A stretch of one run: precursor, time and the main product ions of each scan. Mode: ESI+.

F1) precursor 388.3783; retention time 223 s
76.8780:3.7% 79.9012:4.0% 89.0603:100.0% 116.9682:29.7% 123.0916:4.2% 133.0858:78.2% 152.9886:4.0% 177.1111:14.9% 195.0356:17.0% 296.3318:8.2%

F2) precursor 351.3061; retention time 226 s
89.0604:10.2% 90.9771:8.1% 101.0602:12.3% 120.9545:6.3% 151.1461:6.7% 281.1828:6.1% 304.3467:6.9% 338.8175:7.9% 341.8433:6.7% 351.3071:100.0%

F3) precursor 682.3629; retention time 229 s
100.1125:67.7% 184.0722:17.7% 323.3300:5.7% 364.3564:29.2% 365.3607:10.9% 381.3837:100.0% 382.3864:68.0% 581.2425:21.7% 645.6259:34.9% 646.6324:80.4%

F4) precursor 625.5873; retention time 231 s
184.0737:2.5% 307.3103:36.4% 308.2943:100.0% 325.3207:40.0% 589.5663:16.4%

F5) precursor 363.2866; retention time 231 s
80.9486:2.0% 89.0602:10.3% 90.9771:39.3% 149.0228:2.8% 158.9638:18.3% 164.9208:1.7% 253.2070:1.7% 321.2398:3.3% 322.2713:51.8% 363.2865:100.0%

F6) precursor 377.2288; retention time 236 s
98.8723:2.5% 100.0761:21.2% 119.8442:2.5% 156.1382:100.0% 197.9451:3.2% 291.0792:2.7% 326.8850:3.3% 341.1131:2.9%

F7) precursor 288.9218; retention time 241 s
90.9772:100.0% 220.9346:16.1%

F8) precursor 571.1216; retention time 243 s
94.1083:4.6% 196.0396:4.0% 262.0796:5.3% 309.0414:34.0% 362.7981:4.3% 554.1177:66.6% 571.1216:100.0%

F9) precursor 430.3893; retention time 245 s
80.9484:2.9% 88.0762:50.6% 90.9771:34.6% 158.9639:29.3% 226.9509:16.4% 311.2940:100.0% 430.3870:14.6%

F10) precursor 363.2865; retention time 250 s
89.0603:6.6% 90.9772:22.8% 158.9640:10.8% 321.2394:3.8% 322.2715:100.0% 363.2866:57.6%

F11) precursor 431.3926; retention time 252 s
80.9487:2.2% 88.0763:15.4% 89.0793:2.4% 90.9772:53.7% 92.1112:3.9% 158.9639:45.1% 226.9522:16.0% 311.2944:25.2% 312.2974:100.0% 431.3919:17.4%

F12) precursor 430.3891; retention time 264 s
78.0693:2.1% 80.9485:3.3% 88.0763:63.9% 90.9772:48.7% 92.1107:2.3% 158.9639:39.4% 226.9516:22.4% 294.8766:3.4% 311.2941:100.0% 430.3866:11.4%

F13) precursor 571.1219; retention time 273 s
184.0344:8.9% 245.0548:5.3% 260.0650:25.6% 261.0731:8.0% 262.0802:31.0% 293.0439:8.5% 309.0397:34.0% 446.1172:15.8% 554.1189:66.6% 571.1218:100.0%

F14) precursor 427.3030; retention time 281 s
89.0601:5.8% 177.1127:2.7% 277.2693:2.9% 285.7851:2.9% 324.3255:13.5% 339.2180:4.8% 357.2328:2.8% 381.7716:2.6% 427.3046:100.0%

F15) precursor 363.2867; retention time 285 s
89.0601:10.7% 90.9772:43.7% 149.0228:16.4% 158.9640:17.7% 164.9208:2.8% 189.1192:1.6% 213.9603:2.0% 321.2398:9.4% 363.2866:100.0%

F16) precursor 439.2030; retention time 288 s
90.9772:3.7% 131.9576:2.3% 145.1287:2.1% 212.1958:2.0% 327.0776:100.0% 383.1400:56.8% 439.2055:25.0%

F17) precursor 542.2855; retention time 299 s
89.0603:17.1% 92.1112:7.3% 111.1185:3.2% 133.0858:7.4% 176.9919:14.0% 199.1686:14.3% 323.2066:3.4% 436.8611:3.7% 441.2367:100.0%

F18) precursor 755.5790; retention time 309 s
92.1110:8.5% 146.9819:26.3% 184.0730:24.0% 301.1400:8.3% 365.3028:44.8% 413.2661:100.0% 439.2447:6.2% 454.5217:5.2% 550.4907:5.7% 572.4668:7.1%

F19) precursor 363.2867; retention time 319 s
85.1092:1.3% 89.0603:6.2% 90.9772:45.5% 137.8594:1.4% 149.0233:47.7% 158.9639:19.5% 164.9201:2.8% 321.2395:5.4% 363.2865:100.0%

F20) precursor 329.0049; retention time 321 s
81.0705:3.6% 85.1018:6.1% 95.0862:4.9% 98.9846:100.0% 109.1013:4.1% 174.9919:6.9% 176.9888:3.4% 310.3102:6.8% 311.2915:17.0% 312.2976:12.7%

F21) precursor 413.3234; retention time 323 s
171.0051:7.1% 189.0159:14.6% 301.1409:44.8% 413.3229:100.0%

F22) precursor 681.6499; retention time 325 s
100.1125:31.1% 117.1389:3.2% 184.0731:31.3% 185.0764:3.0% 332.7563:2.0% 364.3566:22.0% 381.3833:100.0% 645.6283:57.3%

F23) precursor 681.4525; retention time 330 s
86.0970:2.4% 100.1124:37.7% 117.1390:2.9% 124.9999:2.6% 184.0732:52.0% 185.0764:9.1% 364.3562:22.6% 381.3832:100.0% 645.6285:62.3%

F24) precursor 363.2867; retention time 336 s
89.0602:7.2% 90.9772:61.1% 133.0861:2.3% 149.0233:74.1% 158.9641:23.3% 164.9196:2.0% 226.9506:2.5% 251.1264:2.6% 321.2387:3.6% 363.2869:100.0%

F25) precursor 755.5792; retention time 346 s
86.0972:10.0% 146.9821:27.7% 184.0739:25.6% 301.1417:11.4% 363.8420:5.5% 365.3027:41.0% 413.2662:100.0% 447.9031:6.2% 550.4919:8.6% 572.4745:20.3%

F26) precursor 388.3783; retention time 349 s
89.0603:100.0% 92.1116:6.0% 116.9681:44.8% 130.8869:5.7% 133.0859:71.0% 147.8810:5.0% 177.1117:11.0% 194.9347:5.6% 195.0360:40.6% 308.2872:4.7%

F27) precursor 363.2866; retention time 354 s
89.0604:7.0% 90.9772:43.5% 149.0233:100.0% 158.9641:16.8% 251.1237:2.3% 321.2380:2.0% 363.2871:54.8%

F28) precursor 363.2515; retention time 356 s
89.0603:4.5% 90.9772:43.0% 149.0232:100.0% 158.9640:16.6% 251.1244:2.2% 321.2393:5.4% 363.2531:3.3%

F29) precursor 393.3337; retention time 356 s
89.0603:5.3% 92.1047:6.4% 149.0231:58.4% 150.0265:46.9% 151.0289:25.7% 167.0334:4.2% 198.2113:3.2% 217.0180:100.0% 324.9366:4.8% 393.3349:19.9%

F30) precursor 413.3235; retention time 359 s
171.0049:3.3% 189.0156:6.8% 301.1407:18.3% 413.3225:100.0%

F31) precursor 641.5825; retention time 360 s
305.2942:7.2% 306.2791:25.7% 307.3098:22.9% 308.2942:100.0% 323.3052:43.2% 324.2897:48.3% 325.3213:21.2% 341.3161:9.3% 587.5501:8.2% 605.5654:6.5%

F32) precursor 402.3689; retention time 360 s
89.0604:28.0% 90.9773:30.7% 129.9874:100.0% 283.2633:96.1% 384.3347:29.4%

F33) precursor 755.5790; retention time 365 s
86.0968:7.6% 146.9813:24.1% 184.0731:15.2% 301.1415:7.9% 365.3030:45.7% 413.2656:100.0% 527.0252:3.9% 550.4885:4.7% 572.4719:13.1% 696.4690:3.8%

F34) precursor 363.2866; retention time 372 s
89.0603:5.6% 90.9771:54.3% 149.0232:97.1% 158.9641:20.8% 251.1242:5.6% 321.2401:4.9% 363.2869:100.0%

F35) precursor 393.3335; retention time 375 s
89.0602:8.4% 149.0233:72.8% 150.0264:68.3% 151.0281:39.9% 167.0344:4.0% 217.0181:100.0% 221.2106:3.6% 306.2538:3.6% 324.9375:5.8% 393.3347:42.0%

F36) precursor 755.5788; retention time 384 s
86.0969:4.3% 146.9818:27.4% 184.0735:5.5% 301.1402:12.3% 365.3022:40.9% 413.2657:100.0% 550.4904:10.9% 572.4722:16.9% 616.6601:3.5% 696.4594:3.2%

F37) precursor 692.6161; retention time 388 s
90.9771:6.9% 158.9632:6.0% 184.0727:43.9% 216.9223:8.2% 226.9515:20.6% 350.3013:23.7% 365.3021:100.0% 458.4351:5.8% 484.4935:6.8% 648.5692:6.0%

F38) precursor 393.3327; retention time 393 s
89.0602:21.0% 92.1114:4.1% 133.0860:5.0% 149.0231:100.0% 150.0267:89.3% 151.0284:38.8% 167.0338:5.5% 168.0376:4.3% 217.0178:90.6% 393.3349:41.9%

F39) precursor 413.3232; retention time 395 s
80.9483:2.6% 171.0051:18.5% 189.0155:31.6% 301.1407:100.0% 413.3221:56.1%

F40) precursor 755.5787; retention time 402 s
86.0971:9.7% 146.9817:21.7% 184.0737:10.4% 189.0146:2.4% 301.1412:15.3% 365.3013:48.2% 413.2656:100.0% 550.4919:8.8% 572.4711:10.2% 696.4580:3.1%

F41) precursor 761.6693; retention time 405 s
86.0970:10.2% 125.0002:4.6% 184.0733:100.0% 185.0766:17.2%

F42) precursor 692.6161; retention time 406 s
90.9773:3.6% 184.0732:20.6% 216.9225:3.2% 226.9513:5.4% 316.3654:2.8% 350.3028:38.4% 365.3023:100.0% 365.3463:4.4% 453.2292:3.7% 481.0312:3.2%

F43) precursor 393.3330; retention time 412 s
89.0603:5.8% 133.0859:3.0% 149.0233:100.0% 150.0266:98.9% 151.0282:55.2% 167.0343:5.8% 168.0374:3.7% 217.0179:73.2% 352.3087:10.6% 393.3349:24.3%

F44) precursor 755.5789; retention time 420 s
86.0972:6.3% 146.9815:22.7% 184.0730:11.4% 189.0158:2.9% 301.1413:13.3% 365.3027:37.7% 413.2660:100.0% 550.4917:3.7% 572.4735:8.9% 696.4648:2.8%

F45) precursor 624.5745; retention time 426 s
80.9487:11.8% 307.3103:28.9% 308.2915:100.0% 309.2973:76.3% 323.3055:21.7% 324.2840:48.8% 325.2892:47.1% 325.3220:27.4% 342.3178:13.4% 606.5649:31.1%

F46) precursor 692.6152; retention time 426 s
184.0733:43.1% 216.9228:8.4% 226.9509:10.5% 343.2693:4.8% 350.3033:32.8% 362.0110:5.7% 362.7310:4.9% 365.3026:100.0% 540.3611:5.5% 546.5635:5.3%

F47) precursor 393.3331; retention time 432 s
89.0603:4.1% 133.0863:2.5% 149.0232:98.6% 150.0266:100.0% 151.0283:44.9% 167.0331:9.1% 168.0368:4.2% 217.0177:47.4% 324.9361:2.5% 393.3331:10.9%

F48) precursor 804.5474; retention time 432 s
86.0970:9.1% 146.9830:5.9% 184.0733:100.0% 345.2408:6.2% 376.4108:6.1% 413.2668:11.7% 414.2676:12.5% 621.4881:7.2% 634.5765:6.4% 788.2701:6.4%

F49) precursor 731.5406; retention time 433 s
86.0970:11.6% 124.9999:5.3% 184.0731:100.0% 185.0766:13.1%

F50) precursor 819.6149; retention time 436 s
116.9683:72.6% 118.1227:22.5% 184.0730:26.5% 195.0359:100.0% 308.2948:18.3% 325.3189:6.4% 410.2315:5.7% 589.5670:8.2% 644.7870:6.4% 814.1160:5.9%

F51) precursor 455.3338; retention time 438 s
89.0603:3.4% 189.0161:2.2% 238.9995:6.2% 301.1414:3.0% 302.1439:7.1% 413.2663:3.1% 414.2691:37.6% 455.3339:100.0%

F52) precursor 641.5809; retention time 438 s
90.9772:22.8% 301.2109:52.8% 306.2793:39.2% 307.3093:39.1% 308.2944:100.0% 323.3059:47.1% 324.2884:57.7% 325.3195:36.4% 341.3152:10.2% 587.5488:21.1%

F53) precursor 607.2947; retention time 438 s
217.0176:27.0% 307.3099:31.2% 308.2942:100.0% 325.3207:30.6% 413.2663:14.9% 589.5665:6.3%

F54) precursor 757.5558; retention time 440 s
86.0969:12.5% 125.0000:3.7% 146.9817:7.3% 184.0731:100.0% 185.0764:13.3% 303.1442:2.0% 577.3356:2.1% 591.7397:2.2% 693.3984:2.7%

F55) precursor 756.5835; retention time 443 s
86.0969:10.5% 124.9997:5.3% 146.9816:8.9% 184.0732:100.0% 365.3013:4.5% 366.3046:3.8% 413.2663:11.8% 414.2702:14.2% 573.4745:4.4%

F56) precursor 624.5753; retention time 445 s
307.3108:38.2% 308.2914:100.0% 309.2978:81.5% 323.3054:41.5% 324.2903:49.8% 325.2892:53.6% 325.3223:29.8% 326.3253:24.0% 342.3181:16.4% 606.5651:29.2%

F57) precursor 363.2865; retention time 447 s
89.0601:12.0% 90.9772:71.8% 127.1550:1.9% 149.0231:2.9% 158.9640:32.3% 164.9206:2.8% 226.9512:3.1% 321.2397:8.9% 363.2863:100.0%

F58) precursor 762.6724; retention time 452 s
79.8861:2.7% 86.0970:4.8% 116.0725:2.8% 124.9997:3.7% 184.0734:100.0% 185.0763:15.6% 186.0775:13.0% 535.5944:3.1% 621.4816:3.4%

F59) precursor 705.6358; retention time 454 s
86.0970:6.2% 125.0000:4.5% 184.0732:100.0% 185.0773:14.6% 386.3331:2.4% 705.6380:60.5%

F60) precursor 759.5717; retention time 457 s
86.0970:10.0% 124.9998:6.0% 184.0732:100.0% 185.0769:14.9%

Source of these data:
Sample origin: Homo sapiens
Mass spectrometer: Exactive (Thermo Scientific)
Study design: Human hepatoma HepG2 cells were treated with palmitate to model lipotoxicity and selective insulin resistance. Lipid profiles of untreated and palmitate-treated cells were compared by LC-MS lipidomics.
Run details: strain: HepG2; treatment: palmitate; material: hepatoma cells; extract: chloroform/methanol
Study: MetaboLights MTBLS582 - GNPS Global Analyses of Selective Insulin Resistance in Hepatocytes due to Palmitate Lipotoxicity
